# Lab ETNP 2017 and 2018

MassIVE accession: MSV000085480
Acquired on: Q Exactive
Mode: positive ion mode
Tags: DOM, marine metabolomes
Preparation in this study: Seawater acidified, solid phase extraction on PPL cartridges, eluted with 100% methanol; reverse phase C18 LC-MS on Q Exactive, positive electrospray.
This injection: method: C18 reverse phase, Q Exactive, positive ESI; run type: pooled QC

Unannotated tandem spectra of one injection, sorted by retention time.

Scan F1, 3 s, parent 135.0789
[83.024,3] / [84.032,12] / [93.045,100] / [94.053,66] / [95.060,2] / [135.079,58]

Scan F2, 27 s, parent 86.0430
[86.024,100] / [86.037,20] / [86.043,77] / [86.060,64]

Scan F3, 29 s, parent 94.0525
[77.029,3] / [80.035,100] / [82.014,23] / [89.040,2]

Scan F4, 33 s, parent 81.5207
[77.935,4] / [79.018,100] / [79.054,23] / [79.058,4]

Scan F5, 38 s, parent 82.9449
[80.035,2] / [82.945,100]

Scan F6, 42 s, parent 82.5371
[80.035,100]

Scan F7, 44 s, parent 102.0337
[79.018,100] / [85.029,6] / [85.065,6] / [88.023,65]

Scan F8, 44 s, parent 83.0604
[78.105,2] / [83.060,100]

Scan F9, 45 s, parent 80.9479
[79.055,4] / [80.948,100]

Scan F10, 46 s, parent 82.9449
[80.034,7] / [82.945,100]

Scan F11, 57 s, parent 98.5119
[79.054,32] / [80.050,51] / [81.034,89] / [81.070,42] / [82.029,28] / [87.004,100] / [91.925,28] / [97.007,40]

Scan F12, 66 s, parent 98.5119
[79.054,37] / [81.034,59] / [81.070,89] / [82.029,30] / [87.004,100]

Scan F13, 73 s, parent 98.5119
[81.034,99] / [81.070,32] / [87.004,100]

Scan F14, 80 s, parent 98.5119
[81.029,16] / [81.034,68] / [87.004,100] / [97.008,24]

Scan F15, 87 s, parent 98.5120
[81.034,52] / [82.029,22] / [87.004,100]

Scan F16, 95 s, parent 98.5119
[79.054,25] / [81.034,100] / [87.004,81]

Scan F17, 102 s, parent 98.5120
[81.034,70] / [83.036,22] / [87.004,100] / [97.008,32]

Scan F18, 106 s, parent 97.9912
[87.004,100]

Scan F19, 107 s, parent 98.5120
[81.034,64] / [87.004,100]

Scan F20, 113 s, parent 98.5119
[81.034,100] / [87.004,49]

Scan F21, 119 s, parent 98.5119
[78.889,62] / [87.004,100]

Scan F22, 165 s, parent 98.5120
[81.034,100]

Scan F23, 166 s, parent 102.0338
[79.018,100] / [88.023,63] / [97.028,3]

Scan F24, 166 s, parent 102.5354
[79.018,100] / [88.023,52]

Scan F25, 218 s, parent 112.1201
[84.045,55] / [84.053,35] / [84.081,68] / [84.089,79] / [89.002,34] / [94.029,47] / [94.065,29] / [95.037,38] / [95.049,28] / [98.008,33] / [112.120,100]

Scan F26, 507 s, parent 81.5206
[79.018,11] / [79.054,100]

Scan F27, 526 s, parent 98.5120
[79.054,100]

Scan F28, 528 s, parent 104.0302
[81.015,100] / [90.020,51] / [99.113,4]

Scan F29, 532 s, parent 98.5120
[79.055,100]

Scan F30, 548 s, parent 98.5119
[79.055,93] / [79.967,98] / [96.034,100]

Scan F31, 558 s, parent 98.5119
[81.070,100]

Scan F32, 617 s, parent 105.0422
[79.054,42] / [95.049,100] / [96.892,9] / [103.054,45] / [105.045,28]

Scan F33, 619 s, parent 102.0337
[79.018,100] / [88.023,42]

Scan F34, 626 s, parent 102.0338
[79.018,100] / [85.029,4] / [88.023,50]

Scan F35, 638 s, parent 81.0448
[79.054,15] / [81.045,100]

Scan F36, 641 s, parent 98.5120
[79.054,3] / [81.045,100] / [82.065,4]

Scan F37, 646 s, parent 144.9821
[100.112,84] / [103.956,11] / [121.966,100] / [144.982,13]

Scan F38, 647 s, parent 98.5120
[81.045,100] / [82.048,3] / [82.065,6]

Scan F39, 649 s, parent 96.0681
[81.045,23] / [96.068,100]

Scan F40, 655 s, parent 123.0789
[81.045,5] / [81.070,5] / [82.053,100] / [123.080,29]

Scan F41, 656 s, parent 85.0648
[84.045,2] / [85.040,20] / [85.065,100] / [85.076,97]

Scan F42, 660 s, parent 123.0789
[81.045,3] / [81.070,2] / [82.053,100] / [123.079,15]

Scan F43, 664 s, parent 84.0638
[83.061,5] / [84.045,73] / [84.056,59] / [84.064,100] / [84.081,15]

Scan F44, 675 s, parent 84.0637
[83.061,5] / [84.045,51] / [84.056,58] / [84.064,100] / [84.081,18]

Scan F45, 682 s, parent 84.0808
[83.060,5] / [84.045,52] / [84.056,56] / [84.064,100] / [84.081,20]

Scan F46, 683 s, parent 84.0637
[83.061,3] / [84.045,52] / [84.056,59] / [84.064,100] / [84.081,20]

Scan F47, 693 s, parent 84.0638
[83.061,6] / [84.045,55] / [84.056,73] / [84.064,100] / [84.081,24]

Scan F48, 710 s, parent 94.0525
[79.029,10] / [84.032,8] / [94.053,100]

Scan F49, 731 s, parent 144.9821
[103.956,12] / [121.966,100] / [144.982,14]

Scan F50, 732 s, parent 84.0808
[83.061,3] / [84.045,51] / [84.056,60] / [84.064,100] / [84.081,27]

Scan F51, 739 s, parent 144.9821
[103.956,11] / [121.966,100] / [144.982,15]

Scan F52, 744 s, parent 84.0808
[83.061,4] / [84.045,57] / [84.056,61] / [84.064,100] / [84.081,26]

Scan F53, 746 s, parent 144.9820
[103.956,11] / [121.966,100] / [144.982,14]

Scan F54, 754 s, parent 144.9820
[103.956,11] / [121.966,100] / [144.982,14]

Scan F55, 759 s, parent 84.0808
[83.060,3] / [84.045,46] / [84.056,68] / [84.064,100] / [84.081,27]

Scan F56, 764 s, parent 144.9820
[103.956,10] / [121.966,100] / [144.982,12]

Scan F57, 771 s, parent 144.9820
[103.956,11] / [121.966,100] / [144.982,13]

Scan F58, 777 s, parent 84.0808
[83.061,3] / [84.045,46] / [84.056,62] / [84.064,100] / [84.081,23]

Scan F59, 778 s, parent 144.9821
[103.956,10] / [121.966,100] / [144.982,13]

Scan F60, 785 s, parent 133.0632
[79.997,3] / [89.002,100] / [90.001,24] / [98.007,53] / [99.006,15] / [101.011,14] / [107.012,3] / [110.060,3] / [112.018,13] / [113.017,3] / [117.959,34] / [118.960,3] / [118.967,6] / [119.957,8] / [133.064,8]
